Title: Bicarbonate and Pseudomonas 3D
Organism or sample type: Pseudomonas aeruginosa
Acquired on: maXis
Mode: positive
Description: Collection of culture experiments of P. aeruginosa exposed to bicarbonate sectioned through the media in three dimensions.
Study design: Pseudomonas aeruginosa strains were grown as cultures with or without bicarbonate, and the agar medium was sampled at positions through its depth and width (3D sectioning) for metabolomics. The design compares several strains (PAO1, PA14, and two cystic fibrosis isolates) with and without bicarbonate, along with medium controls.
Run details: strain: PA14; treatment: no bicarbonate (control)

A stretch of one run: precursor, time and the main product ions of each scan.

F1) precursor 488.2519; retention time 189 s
|| m/z || intensità ||
|| 203.1014 || 100 ||
|| 241.1352 || 37 ||
|| 186.1270 || 34 ||
|| 258.1585 || 26 ||
|| 130.0609 || 20 ||
|| 242.1331 || 18 ||
|| 297.9425 || 16 ||
|| 188.0843 || 16 ||
|| 259.1530 || 16 ||
|| 187.0819 || 15 ||
|| 208.1244 || 15 ||
|| 313.9242 || 15 ||
|| 445.9617 || 15 ||
|| 184.0739 || 14 ||
|| 233.1286 || 14 ||
|| 285.0704 || 14 ||
|| 170.0757 || 14 ||
|| 160.9922 || 14 ||

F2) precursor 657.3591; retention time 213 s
|| m/z || intensità ||
|| 300.1548 || 100 ||
|| 203.1041 || 42 ||
|| 301.1594 || 27 ||
|| 245.1324 || 17 ||
|| 455.2644 || 17 ||
|| 340.1979 || 16 ||
|| 142.0596 || 16 ||
|| 536.0094 || 14 ||
|| 241.1356 || 12 ||
|| 607.1503 || 12 ||
|| 217.1284 || 12 ||
|| 430.7750 || 12 ||
|| 126.0534 || 12 ||
|| 583.2963 || 11 ||
|| 657.3611 || 11 ||
|| 344.1939 || 11 ||
|| 557.2237 || 11 ||
|| 212.1437 || 11 ||

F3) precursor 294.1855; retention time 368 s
|| m/z || intensità ||
|| 184.0754 || 100 ||
|| 185.0823 || 39 ||
|| 159.0655 || 38 ||
|| 172.0757 || 33 ||
|| 168.0790 || 30 ||
|| 186.0832 || 18 ||
|| 95.0824 || 18 ||
|| 94.9603 || 16 ||
|| 96.0209 || 13 ||
|| 181.1056 || 12 ||
|| 137.0928 || 12 ||
|| 185.1243 || 12 ||
|| 101.0184 || 11 ||
|| 116.9720 || 11 ||
|| 161.0980 || 10 ||
|| 173.0847 || 10 ||
|| 74.9295 || 10 ||
|| 156.0741 || 10 ||

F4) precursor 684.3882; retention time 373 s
|| m/z || intensità ||
|| 270.1855 || 100 ||
|| 272.1994 || 30 ||
|| 271.1897 || 25 ||
|| 437.1886 || 13 ||
|| 273.2002 || 11 ||
|| 270.2244 || 8 ||
|| 203.8562 || 7 ||
|| 269.1979 || 6 ||
|| 185.0866 || 5 ||
|| 363.1454 || 5 ||
|| 463.0516 || 5 ||
|| 242.9914 || 5 ||
|| 273.1423 || 5 ||
|| 489.1289 || 5 ||
|| 263.1239 || 4 ||
|| 269.0414 || 4 ||
|| 479.3353 || 4 ||
|| 273.7372 || 4 ||

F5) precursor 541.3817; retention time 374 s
|| m/z || intensità ||
|| 272.2007 || 100 ||
|| 270.1855 || 49 ||
|| 273.2047 || 20 ||
|| 271.1888 || 14 ||

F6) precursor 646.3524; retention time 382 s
|| m/z || intensità ||
|| 313.2747 || 100 ||
|| 353.2281 || 90 ||
|| 499.2889 || 62 ||
|| 273.1523 || 38 ||
|| 646.3563 || 38 ||
|| 315.0988 || 30 ||
|| 187.0797 || 27 ||
|| 307.2228 || 26 ||
|| 358.9870 || 25 ||
|| 162.0766 || 25 ||
|| 137.1325 || 24 ||
|| 397.1933 || 24 ||
|| 292.1178 || 23 ||
|| 261.1030 || 22 ||
|| 314.2673 || 22 ||
|| 316.1068 || 22 ||
|| 373.2032 || 22 ||
|| 547.0842 || 22 ||

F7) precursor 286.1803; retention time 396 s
|| m/z || intensità ||
|| 184.0749 || 100 ||
|| 175.0613 || 96 ||
|| 146.0580 || 76 ||
|| 185.0853 || 76 ||
|| 286.1785 || 73 ||
|| 147.0658 || 55 ||
|| 284.2001 || 44 ||
|| 172.0723 || 42 ||
|| 188.0704 || 33 ||
|| 186.0899 || 31 ||
|| 186.0540 || 30 ||
|| 168.0760 || 25 ||
|| 198.0877 || 23 ||
|| 199.0627 || 22 ||
|| 159.0678 || 21 ||
|| 187.0565 || 21 ||
|| 182.0915 || 21 ||
|| 174.0534 || 21 ||

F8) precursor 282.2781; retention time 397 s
|| m/z || intensità ||
|| 184.0743 || 100 ||
|| 185.0807 || 72 ||
|| 172.0744 || 46 ||
|| 186.0917 || 36 ||
|| 159.0672 || 34 ||
|| 168.0787 || 21 ||
|| 83.0270 || 14 ||
|| 198.0898 || 13 ||
|| 170.0579 || 12 ||
|| 118.9186 || 12 ||
|| 156.0831 || 12 ||
|| 105.0295 || 11 ||
|| 145.0463 || 11 ||
|| 136.9276 || 11 ||
|| 160.0653 || 10 ||
|| 166.0914 || 10 ||
|| 133.0683 || 9 ||
|| 175.0631 || 9 ||

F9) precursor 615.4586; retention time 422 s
|| m/z || intensità ||
|| 319.2231 || 100 ||
|| 153.1228 || 29 ||
|| 321.2087 || 25 ||
|| 171.1334 || 23 ||
|| 300.2336 || 21 ||
|| 322.2706 || 21 ||
|| 320.2356 || 18 ||
|| 218.1528 || 17 ||
|| 111.1127 || 17 ||
|| 125.1390 || 16 ||
|| 172.0801 || 15 ||
|| 283.1234 || 15 ||
|| 122.0737 || 15 ||
|| 322.2021 || 14 ||
|| 129.0562 || 14 ||
|| 135.1377 || 14 ||
|| 344.2197 || 14 ||
|| 86.0960 || 14 ||

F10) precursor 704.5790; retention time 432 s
|| m/z || intensità ||
|| 184.0719 || 100 ||
|| 421.2328 || 24 ||
|| 422.2370 || 18 ||
|| 183.1016 || 14 ||
|| 89.0558 || 13 ||
|| 419.1954 || 12 ||
|| 605.5488 || 11 ||
|| 532.9634 || 11 ||
|| 339.9225 || 10 ||
|| 363.7141 || 10 ||
|| 604.0695 || 10 ||
|| 289.1459 || 10 ||
|| 342.2242 || 10 ||
|| 364.8628 || 10 ||
|| 244.9010 || 10 ||
|| 360.8197 || 10 ||
|| 399.2720 || 9 ||
|| 300.9524 || 9 ||

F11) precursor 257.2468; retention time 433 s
|| m/z || intensità ||
|| 175.0617 || 100 ||
|| 147.0650 || 45 ||
|| 186.0512 || 25 ||
|| 146.0575 || 25 ||
|| 188.0700 || 19 ||
|| 189.0811 || 9 ||
|| 162.0533 || 7 ||
|| 103.0546 || 7 ||
|| 130.0642 || 7 ||
|| 132.0362 || 6 ||
|| 200.0681 || 6 ||
|| 124.0275 || 4 ||

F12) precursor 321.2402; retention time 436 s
|| m/z || intensità ||
|| 198.0910 || 100 ||
|| 184.0741 || 83 ||
|| 172.0741 || 70 ||
|| 159.0675 || 62 ||
|| 185.0807 || 50 ||
|| 199.0992 || 37 ||
|| 168.0735 || 24 ||
|| 183.0666 || 24 ||
|| 212.1096 || 24 ||
|| 210.0931 || 22 ||
|| 79.0510 || 19 ||
|| 198.1226 || 19 ||
|| 175.0686 || 18 ||
|| 133.1006 || 17 ||
|| 224.1035 || 16 ||
|| 121.1051 || 15 ||
|| 302.2333 || 15 ||
|| 252.1397 || 14 ||

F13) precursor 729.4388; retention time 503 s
|| m/z || intensità ||
|| 729.4396 || 100 ||
|| 437.3215 || 27 ||
|| 184.0728 || 22 ||
|| 531.2821 || 21 ||
|| 583.3812 || 18 ||
|| 584.3705 || 14 ||
|| 438.3239 || 12 ||
|| 239.1580 || 12 ||
|| 315.0989 || 11 ||
|| 666.4808 || 10 ||
|| 589.5132 || 9 ||
|| 351.2534 || 8 ||
|| 184.1843 || 8 ||
|| 97.1031 || 8 ||
|| 161.0147 || 8 ||
|| 504.8417 || 7 ||
|| 275.1171 || 7 ||
|| 339.1712 || 7 ||

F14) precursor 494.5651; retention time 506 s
|| m/z || intensità ||
|| 494.5638 || 100 ||
|| 95.0843 || 16 ||
|| 268.3082 || 14 ||
|| 184.0740 || 13 ||
|| 225.1100 || 12 ||
|| 352.2581 || 12 ||
|| 177.1047 || 11 ||
|| 242.2792 || 11 ||
|| 451.3505 || 11 ||
|| 164.9252 || 11 ||
|| 279.1938 || 11 ||
|| 208.1786 || 10 ||
|| 439.8452 || 10 ||
|| 137.0044 || 10 ||
|| 184.1331 || 10 ||
|| 437.2145 || 10 ||
|| 210.9960 || 10 ||
|| 457.0314 || 10 ||

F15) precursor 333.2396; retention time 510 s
|| m/z || intensità ||
|| 224.1278 || 100 ||
|| 195.0903 || 16 ||
|| 194.0785 || 15 ||
|| 209.0974 || 12 ||
|| 286.2494 || 12 ||
|| 106.0628 || 12 ||
|| 206.1187 || 11 ||
|| 109.0832 || 11 ||
|| 105.0274 || 10 ||
|| 139.1064 || 10 ||
|| 123.0773 || 9 ||
|| 182.1076 || 9 ||
|| 303.2773 || 9 ||
|| 205.1569 || 9 ||
|| 151.1053 || 8 ||
|| 150.0881 || 8 ||
|| 95.0805 || 8 ||
|| 147.0762 || 8 ||

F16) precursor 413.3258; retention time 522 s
|| m/z || intensità ||
|| 413.3231 || 100 ||
|| 119.0836 || 18 ||
|| 95.0671 || 15 ||
|| 133.0978 || 10 ||
|| 179.1425 || 10 ||
|| 81.0681 || 10 ||
|| 229.1999 || 10 ||
|| 195.1387 || 10 ||
|| 172.0597 || 9 ||
|| 203.1760 || 9 ||
|| 231.1390 || 9 ||
|| 107.0850 || 9 ||
|| 195.1116 || 9 ||
|| 307.1988 || 9 ||
|| 191.1832 || 9 ||
|| 411.3295 || 9 ||
|| 118.0813 || 8 ||
|| 366.2892 || 8 ||

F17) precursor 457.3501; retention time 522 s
|| m/z || intensità ||
|| 457.3490 || 100 ||
|| 305.2856 || 19 ||
|| 245.1906 || 18 ||
|| 301.0630 || 18 ||
|| 157.0893 || 18 ||
|| 409.8070 || 18 ||
|| 455.2281 || 16 ||
|| 291.6902 || 16 ||
|| 107.0830 || 15 ||
|| 455.1602 || 15 ||
|| 399.2922 || 15 ||
|| 429.3622 || 14 ||
|| 174.9819 || 14 ||
|| 317.2509 || 14 ||
|| 330.2008 || 14 ||
|| 356.2395 || 14 ||
|| 413.3154 || 14 ||
|| 373.3150 || 13 ||

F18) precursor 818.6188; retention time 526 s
|| m/z || intensità ||
|| 184.0723 || 100 ||
|| 185.0793 || 18 ||
|| 89.0581 || 16 ||
|| 186.0802 || 12 ||
|| 818.6151 || 10 ||
|| 98.9828 || 9 ||
|| 117.0593 || 9 ||
|| 435.3293 || 9 ||
|| 293.1987 || 9 ||
|| 379.2791 || 9 ||
|| 673.0085 || 9 ||
|| 121.1005 || 8 ||
|| 351.2252 || 8 ||
|| 283.9908 || 8 ||
|| 111.1126 || 8 ||
|| 616.6055 || 8 ||
|| 71.9618 || 8 ||
|| 552.4946 || 8 ||

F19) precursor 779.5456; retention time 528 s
|| m/z || intensità ||
|| 779.5496 || 100 ||
|| 184.0703 || 27 ||
|| 140.1423 || 13 ||
|| 473.4544 || 12 ||
|| 140.0646 || 12 ||
|| 723.4990 || 11 ||
|| 378.2967 || 11 ||
|| 591.5348 || 11 ||
|| 244.8509 || 11 ||
|| 377.2651 || 11 ||
|| 348.8935 || 10 ||
|| 381.8969 || 10 ||
|| 337.2776 || 10 ||
|| 369.2428 || 10 ||
|| 374.2365 || 10 ||
|| 447.0953 || 10 ||
|| 488.8913 || 10 ||
|| 505.2617 || 9 ||

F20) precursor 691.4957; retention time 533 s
|| m/z || intensità ||
|| 691.4977 || 100 ||
|| 335.2163 || 18 ||
|| 359.2559 || 12 ||
|| 377.3057 || 11 ||
|| 457.2777 || 10 ||
|| 319.2573 || 10 ||
|| 383.2070 || 9 ||
|| 313.2760 || 9 ||
|| 343.3241 || 9 ||
|| 185.0756 || 8 ||
|| 325.1947 || 8 ||
|| 172.1155 || 8 ||
|| 363.3156 || 8 ||
|| 337.2424 || 8 ||
|| 363.2625 || 8 ||
|| 332.9255 || 8 ||
|| 153.1574 || 7 ||
|| 495.5945 || 7 ||

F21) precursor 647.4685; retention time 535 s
|| m/z || intensità ||
|| 647.4690 || 100 ||
|| 335.2228 || 32 ||
|| 335.2577 || 24 ||
|| 333.2706 || 23 ||
|| 336.2290 || 22 ||
|| 331.2197 || 19 ||
|| 374.2713 || 17 ||
|| 264.2768 || 16 ||
|| 334.2800 || 15 ||
|| 321.2435 || 14 ||
|| 482.2992 || 14 ||
|| 237.1091 || 14 ||
|| 378.3084 || 14 ||
|| 350.2688 || 13 ||
|| 179.1795 || 13 ||
|| 365.1254 || 13 ||
|| 375.2937 || 13 ||
|| 134.0884 || 13 ||

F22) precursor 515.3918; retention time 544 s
|| m/z || intensità ||
|| 515.3917 || 100 ||
|| 343.2209 || 14 ||
|| 284.1545 || 13 ||
|| 318.2139 || 11 ||
|| 333.2374 || 11 ||
|| 408.1537 || 11 ||
|| 513.2911 || 11 ||
|| 293.2106 || 10 ||
|| 213.0712 || 10 ||
|| 292.1343 || 10 ||
|| 441.3095 || 10 ||
|| 161.9949 || 9 ||
|| 247.0111 || 9 ||
|| 266.1407 || 9 ||
|| 291.2008 || 9 ||
|| 377.3151 || 9 ||
|| 161.1333 || 9 ||
|| 195.1000 || 9 ||

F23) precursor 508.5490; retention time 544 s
|| m/z || intensità ||
|| 508.5457 || 100 ||
|| 282.3144 || 22 ||
|| 309.2743 || 18 ||
|| 202.1217 || 18 ||
|| 400.1812 || 16 ||
|| 248.1250 || 16 ||
|| 449.3801 || 15 ||
|| 169.1951 || 15 ||
|| 89.0538 || 14 ||
|| 442.3914 || 14 ||
|| 284.2869 || 14 ||
|| 137.1276 || 14 ||
|| 259.1949 || 14 ||
|| 193.1252 || 13 ||
|| 408.6637 || 13 ||
|| 165.0629 || 13 ||
|| 203.0535 || 13 ||
|| 381.3335 || 13 ||

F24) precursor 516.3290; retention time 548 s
|| m/z || intensità ||
|| 516.3276 || 100 ||
|| 248.1298 || 56 ||
|| 266.1379 || 44 ||
|| 202.1179 || 42 ||
|| 404.2016 || 26 ||
|| 456.3128 || 24 ||
|| 230.1151 || 21 ||
|| 221.1385 || 19 ||
|| 457.3194 || 18 ||
|| 191.1305 || 16 ||
|| 344.1819 || 16 ||
|| 147.1124 || 16 ||
|| 193.1155 || 16 ||
|| 256.2528 || 16 ||
|| 230.1845 || 15 ||
|| 219.1669 || 14 ||
|| 91.0538 || 14 ||
|| 95.0979 || 14 ||

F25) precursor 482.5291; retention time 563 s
|| m/z || intensità ||
|| 482.5300 || 100 ||
|| 254.2883 || 19 ||
|| 480.5551 || 18 ||
|| 117.0660 || 17 ||
|| 464.5188 || 14 ||
|| 83.0814 || 12 ||
|| 139.1090 || 12 ||
|| 101.0692 || 11 ||
|| 124.0874 || 11 ||
|| 123.1172 || 10 ||
|| 177.1684 || 10 ||
|| 299.0588 || 10 ||
|| 283.3146 || 9 ||
|| 97.0621 || 9 ||
|| 227.2568 || 9 ||
|| 209.1236 || 9 ||
|| 177.1128 || 8 ||
|| 480.5127 || 8 ||

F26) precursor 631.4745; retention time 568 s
|| m/z || intensità ||
|| 631.4768 || 100 ||
|| 365.2583 || 20 ||
|| 309.1664 || 18 ||
|| 333.2667 || 17 ||
|| 291.1841 || 15 ||
|| 303.0351 || 15 ||
|| 380.2440 || 14 ||
|| 335.2559 || 14 ||
|| 402.0449 || 14 ||
|| 175.1104 || 13 ||
|| 263.1239 || 13 ||
|| 349.2724 || 13 ||
|| 445.0383 || 12 ||
|| 567.4339 || 12 ||
|| 184.0226 || 12 ||
|| 341.1511 || 12 ||
|| 273.1685 || 12 ||
|| 301.1304 || 11 ||

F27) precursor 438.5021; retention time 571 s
|| m/z || intensità ||
|| 438.5042 || 100 ||
|| 277.2574 || 23 ||
|| 130.1606 || 15 ||
|| 188.0759 || 14 ||
|| 119.0421 || 14 ||
|| 111.1168 || 13 ||
|| 119.0854 || 13 ||
|| 300.1662 || 13 ||
|| 422.2609 || 13 ||
|| 230.1664 || 13 ||
|| 286.9222 || 13 ||
|| 316.1570 || 13 ||
|| 116.0785 || 13 ||
|| 127.0620 || 12 ||
|| 136.0821 || 12 ||
|| 150.1343 || 12 ||
|| 231.1052 || 12 ||
|| 109.0666 || 12 ||

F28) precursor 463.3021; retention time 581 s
|| m/z || intensità ||
|| 463.3039 || 100 ||
|| 415.3549 || 36 ||
|| 461.3571 || 34 ||
|| 167.1125 || 24 ||
|| 395.3844 || 21 ||
|| 126.0725 || 21 ||
|| 101.0683 || 21 ||
|| 323.2583 || 20 ||
|| 127.0833 || 20 ||
|| 242.3007 || 19 ||
|| 213.1612 || 19 ||
|| 383.7675 || 19 ||
|| 461.4022 || 19 ||
|| 360.3210 || 18 ||
|| 408.2511 || 18 ||
|| 137.1300 || 18 ||
|| 149.0184 || 18 ||
|| 355.2001 || 18 ||

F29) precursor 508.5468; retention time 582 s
|| m/z || intensità ||
|| 508.5468 || 100 ||
|| 284.2885 || 19 ||
|| 88.0792 || 12 ||
|| 254.2857 || 10 ||
|| 258.2904 || 10 ||
|| 505.3469 || 10 ||
|| 385.9516 || 9 ||
|| 256.2596 || 9 ||
|| 109.0999 || 9 ||
|| 506.5899 || 8 ||
|| 121.0656 || 8 ||
|| 167.0766 || 8 ||
|| 179.1875 || 8 ||
|| 494.4425 || 7 ||
|| 172.1131 || 7 ||
|| 496.3918 || 7 ||
|| 506.5586 || 7 ||
|| 85.0993 || 7 ||

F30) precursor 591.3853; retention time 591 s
|| m/z || intensità ||
|| 591.3848 || 100 ||
|| 479.2673 || 25 ||
|| 165.1218 || 21 ||
|| 480.2702 || 18 ||
|| 589.3933 || 15 ||
|| 480.2145 || 14 ||
|| 419.2804 || 13 ||
|| 246.2308 || 13 ||
|| 589.4918 || 12 ||
|| 219.0964 || 12 ||
|| 405.1791 || 12 ||
|| 109.1227 || 10 ||
|| 321.2352 || 10 ||
|| 320.3523 || 9 ||
|| 147.0473 || 9 ||
|| 363.2929 || 9 ||
|| 249.1504 || 9 ||
|| 267.1190 || 9 ||

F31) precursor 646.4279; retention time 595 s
|| m/z || intensità ||
|| 646.4272 || 100 ||
|| 586.4051 || 36 ||
|| 280.1536 || 28 ||
|| 264.2702 || 24 ||
|| 587.4133 || 24 ||
|| 474.2877 || 21 ||
|| 590.4087 || 18 ||
|| 644.4081 || 18 ||
|| 216.1363 || 17 ||
|| 223.0962 || 16 ||
|| 479.3391 || 16 ||
|| 336.1648 || 15 ||
|| 153.0590 || 14 ||
|| 263.1494 || 13 ||
|| 287.1411 || 13 ||
|| 244.1334 || 13 ||
|| 184.1275 || 13 ||
|| 361.2837 || 12 ||

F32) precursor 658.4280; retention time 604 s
|| m/z || intensità ||
|| 658.4282 || 100 ||
|| 246.1438 || 35 ||
|| 292.1551 || 27 ||
|| 599.4341 || 22 ||
|| 598.4002 || 21 ||
|| 486.2827 || 16 ||
|| 274.1471 || 16 ||
|| 655.4575 || 14 ||
|| 228.1386 || 11 ||
|| 546.3059 || 11 ||
|| 260.1628 || 10 ||
|| 109.0999 || 9 ||
|| 230.1516 || 9 ||
|| 182.8865 || 9 ||
|| 287.6841 || 8 ||
|| 101.0685 || 8 ||
|| 374.1523 || 7 ||
|| 427.2554 || 7 ||

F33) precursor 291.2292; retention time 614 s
|| m/z || intensità ||
|| 289.1986 || 100 ||
|| 176.0656 || 50 ||
|| 175.0594 || 40 ||
|| 146.0596 || 37 ||
|| 98.0673 || 23 ||
|| 189.0756 || 23 ||
|| 201.1660 || 19 ||
|| 97.0620 || 18 ||
|| 164.1348 || 16 ||
|| 177.1655 || 16 ||
|| 125.0656 || 16 ||
|| 151.1112 || 16 ||
|| 177.0593 || 16 ||
|| 235.1967 || 15 ||
|| 94.8848 || 15 ||
|| 137.0928 || 15 ||
|| 242.2451 || 15 ||
|| 272.2755 || 15 ||

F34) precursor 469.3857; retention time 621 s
|| m/z || intensità ||
|| 469.3843 || 100 ||
|| 466.5318 || 48 ||
|| 467.5354 || 41 ||
|| 172.1112 || 19 ||
|| 286.0358 || 14 ||
|| 255.2460 || 11 ||
|| 116.0508 || 11 ||
|| 254.2466 || 10 ||
|| 467.3950 || 9 ||
|| 227.2058 || 9 ||
|| 411.4379 || 9 ||
|| 110.1072 || 9 ||
|| 285.2859 || 8 ||
|| 226.2599 || 8 ||
|| 365.3004 || 7 ||
|| 191.1418 || 7 ||
|| 135.0755 || 7 ||
|| 298.2755 || 7 ||

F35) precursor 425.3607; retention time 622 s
|| m/z || intensità ||
|| 425.3605 || 100 ||
|| 324.3247 || 33 ||
|| 113.0934 || 13 ||
|| 145.0992 || 12 ||
|| 422.3639 || 12 ||
|| 173.0832 || 12 ||
|| 379.2258 || 12 ||
|| 95.0806 || 12 ||
|| 149.1279 || 11 ||
|| 146.0970 || 11 ||
|| 147.1102 || 11 ||
|| 185.0976 || 11 ||
|| 229.1156 || 11 ||
|| 133.0973 || 10 ||
|| 96.0854 || 10 ||
|| 216.1088 || 10 ||
|| 233.2228 || 10 ||
|| 183.1206 || 10 ||

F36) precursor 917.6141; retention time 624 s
|| m/z || intensità ||
|| 527.3000 || 100 ||
|| 471.2390 || 80 ||
|| 415.1750 || 79 ||
|| 581.2342 || 73 ||
|| 637.2998 || 60 ||
|| 528.3039 || 41 ||
|| 693.3636 || 30 ||
|| 675.3566 || 29 ||
|| 638.3042 || 29 ||
|| 749.4297 || 29 ||
|| 619.2885 || 28 ||
|| 416.1778 || 27 ||
|| 694.3624 || 26 ||
|| 472.2378 || 26 ||
|| 582.2427 || 26 ||
|| 731.4127 || 21 ||
|| 583.3531 || 19 ||
|| 563.2268 || 19 ||

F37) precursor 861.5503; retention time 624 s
|| m/z || intensità ||
|| 415.1745 || 100 ||
|| 471.2373 || 87 ||
|| 527.2994 || 86 ||
|| 416.1789 || 41 ||
|| 528.3029 || 37 ||
|| 581.2374 || 33 ||
|| 619.2874 || 29 ||
|| 563.2333 || 26 ||
|| 472.2408 || 20 ||
|| 582.2402 || 19 ||
|| 637.2971 || 19 ||
|| 564.2313 || 17 ||
|| 638.3073 || 17 ||
|| 219.1732 || 14 ||
|| 677.3766 || 12 ||
|| 675.3605 || 12 ||
|| 787.4791 || 12 ||
|| 731.4155 || 12 ||

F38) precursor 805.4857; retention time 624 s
|| m/z || intensità ||
|| 527.2955 || 100 ||
|| 415.1762 || 73 ||
|| 471.2396 || 73 ||
|| 184.0751 || 64 ||
|| 416.1743 || 50 ||
|| 528.3026 || 48 ||
|| 472.2419 || 44 ||
|| 620.2901 || 39 ||
|| 563.2288 || 29 ||
|| 619.3002 || 27 ||
|| 581.2392 || 23 ||
|| 164.1171 || 17 ||
|| 196.8115 || 16 ||
|| 126.0659 || 15 ||
|| 199.1722 || 15 ||
|| 733.4033 || 15 ||
|| 446.3479 || 15 ||
|| 417.3700 || 15 ||

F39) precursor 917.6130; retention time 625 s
|| m/z || intensità ||
|| 415.1754 || 100 ||
|| 527.2987 || 89 ||
|| 471.2364 || 59 ||
|| 581.2402 || 48 ||
|| 637.3005 || 44 ||
|| 472.2413 || 36 ||
|| 528.3044 || 33 ||
|| 731.4188 || 32 ||
|| 563.2254 || 26 ||
|| 693.3584 || 25 ||
|| 582.2468 || 25 ||
|| 619.2875 || 23 ||
|| 675.3559 || 22 ||
|| 416.1798 || 22 ||
|| 564.2303 || 16 ||
|| 676.3615 || 16 ||
|| 694.3723 || 15 ||
|| 583.3650 || 15 ||

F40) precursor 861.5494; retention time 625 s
|| m/z || intensità ||
|| 415.1760 || 100 ||
|| 471.2372 || 81 ||
|| 527.2976 || 73 ||
|| 581.2376 || 50 ||
|| 472.2438 || 36 ||
|| 528.3022 || 35 ||
|| 619.2911 || 29 ||
|| 637.3054 || 25 ||
|| 416.1798 || 24 ||
|| 563.2235 || 24 ||
|| 693.3619 || 23 ||
|| 731.4174 || 20 ||
|| 732.4144 || 16 ||
|| 582.2431 || 16 ||
|| 675.3527 || 15 ||
|| 583.3540 || 14 ||
|| 620.2914 || 13 ||
|| 638.2994 || 11 ||

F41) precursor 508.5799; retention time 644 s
|| m/z || intensità ||
|| 508.5799 || 100 ||
|| 282.3145 || 16 ||
|| 254.2829 || 12 ||
|| 492.5477 || 11 ||
|| 286.3066 || 10 ||
|| 258.2756 || 9 ||
|| 464.5266 || 8 ||
|| 116.0487 || 8 ||
|| 131.1651 || 8 ||
|| 184.1333 || 8 ||
|| 264.2248 || 8 ||
|| 463.4173 || 8 ||
|| 101.0824 || 8 ||
|| 111.1149 || 8 ||
|| 194.8060 || 8 ||
|| 461.4150 || 8 ||
|| 363.2782 || 7 ||
|| 463.3128 || 7 ||

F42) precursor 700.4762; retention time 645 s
|| m/z || intensità ||
|| 700.4731 || 100 ||
|| 184.0709 || 18 ||
|| 320.1481 || 18 ||
|| 605.5387 || 18 ||
|| 303.1530 || 15 ||
|| 261.1640 || 13 ||
|| 345.1612 || 13 ||
|| 124.0797 || 12 ||
|| 275.1369 || 12 ||
|| 109.1041 || 12 ||
|| 164.1197 || 12 ||
|| 80.9481 || 12 ||
|| 95.0825 || 11 ||
|| 640.4605 || 11 ||
|| 641.4531 || 11 ||
|| 89.9868 || 11 ||
|| 413.2704 || 11 ||
|| 606.5586 || 11 ||

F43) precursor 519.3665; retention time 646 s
|| m/z || intensità ||
|| 519.3658 || 100 ||
|| 407.2414 || 39 ||
|| 517.3860 || 17 ||
|| 480.5223 || 15 ||
|| 481.5239 || 11 ||
|| 270.3170 || 9 ||
|| 492.5331 || 8 ||
|| 517.3546 || 7 ||
|| 295.1115 || 7 ||
|| 408.2517 || 7 ||
|| 471.4125 || 7 ||
|| 132.1047 || 7 ||
|| 517.4268 || 7 ||
|| 370.7647 || 6 ||
|| 148.0882 || 6 ||
|| 99.0759 || 6 ||
|| 153.0911 || 6 ||
|| 182.0513 || 5 ||

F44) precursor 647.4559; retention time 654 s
|| m/z || intensità ||
|| 647.4648 || 100 ||
|| 97.0974 || 19 ||
|| 645.5463 || 16 ||
|| 645.4834 || 16 ||
|| 295.1494 || 16 ||
|| 250.2650 || 14 ||
|| 247.1552 || 14 ||
|| 291.1606 || 14 ||
|| 208.0699 || 14 ||
|| 249.8846 || 14 ||
|| 263.2531 || 14 ||
|| 555.4242 || 13 ||
|| 417.3701 || 13 ||
|| 282.2783 || 13 ||
|| 308.1818 || 13 ||
|| 217.1121 || 13 ||
|| 535.3247 || 13 ||
|| 368.3918 || 12 ||

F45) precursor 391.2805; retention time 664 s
|| m/z || intensità ||
|| 217.2025 || 100 ||
|| 125.0878 || 89 ||
|| 161.1306 || 81 ||
|| 163.1480 || 79 ||
|| 301.0517 || 76 ||
|| 134.0964 || 75 ||
|| 306.2857 || 75 ||
|| 149.0207 || 74 ||
|| 389.2980 || 73 ||
|| 191.1496 || 72 ||
|| 149.1299 || 71 ||
|| 163.1099 || 71 ||
|| 119.0810 || 67 ||
|| 197.0455 || 67 ||
|| 334.1450 || 67 ||
|| 339.0610 || 67 ||
|| 389.3328 || 67 ||
|| 207.1758 || 66 ||

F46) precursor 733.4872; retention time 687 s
|| m/z || intensità ||
|| 733.4854 || 100 ||
|| 184.0721 || 44 ||
|| 297.0934 || 23 ||
|| 279.0864 || 20 ||
|| 305.2472 || 16 ||
|| 591.5381 || 16 ||
|| 281.0974 || 15 ||
|| 376.1970 || 15 ||
|| 731.5855 || 14 ||
|| 184.0120 || 14 ||
|| 345.1393 || 14 ||
|| 347.2179 || 14 ||
|| 93.0294 || 13 ||
|| 383.3751 || 13 ||
|| 123.0400 || 13 ||
|| 205.1044 || 13 ||
|| 234.0432 || 13 ||
|| 248.1251 || 13 ||

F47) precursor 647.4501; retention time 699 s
|| m/z || intensità ||
|| 647.4531 || 100 ||
|| 162.9935 || 21 ||
|| 264.2668 || 21 ||
|| 282.2715 || 16 ||
|| 644.5611 || 16 ||
|| 611.4936 || 13 ||
|| 355.1631 || 13 ||
|| 535.3258 || 13 ||
|| 630.6094 || 12 ||
|| 251.2439 || 12 ||
|| 536.3232 || 12 ||
|| 279.1708 || 11 ||
|| 184.8974 || 11 ||
|| 645.2592 || 11 ||
|| 645.5461 || 11 ||
|| 349.1204 || 11 ||
|| 249.1467 || 11 ||
|| 547.2748 || 11 ||

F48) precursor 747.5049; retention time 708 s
|| m/z || intensità ||
|| 747.5013 || 100 ||
|| 184.0702 || 34 ||
|| 269.1096 || 28 ||
|| 251.0911 || 23 ||
|| 605.5522 || 21 ||
|| 184.0395 || 18 ||
|| 245.2316 || 18 ||
|| 744.5371 || 18 ||
|| 745.5246 || 18 ||
|| 745.5678 || 17 ||
|| 687.4808 || 16 ||
|| 409.2528 || 16 ||
|| 167.0901 || 15 ||
|| 604.5394 || 15 ||
|| 284.8231 || 14 ||
|| 421.2627 || 14 ||
|| 636.3951 || 14 ||
|| 205.0423 || 14 ||

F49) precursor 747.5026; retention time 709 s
|| m/z || intensità ||
|| 747.5031 || 100 ||
|| 251.0896 || 38 ||
|| 269.0965 || 30 ||
|| 271.1116 || 20 ||
|| 603.5389 || 17 ||
|| 184.0731 || 16 ||
|| 205.1047 || 14 ||
|| 308.1545 || 14 ||
|| 247.2120 || 13 ||
|| 277.2087 || 13 ||
|| 449.2387 || 13 ||
|| 333.0500 || 12 ||
|| 383.1811 || 12 ||
|| 206.0795 || 12 ||
|| 525.1326 || 12 ||
|| 605.5512 || 12 ||
|| 291.2290 || 11 ||
|| 189.8253 || 11 ||
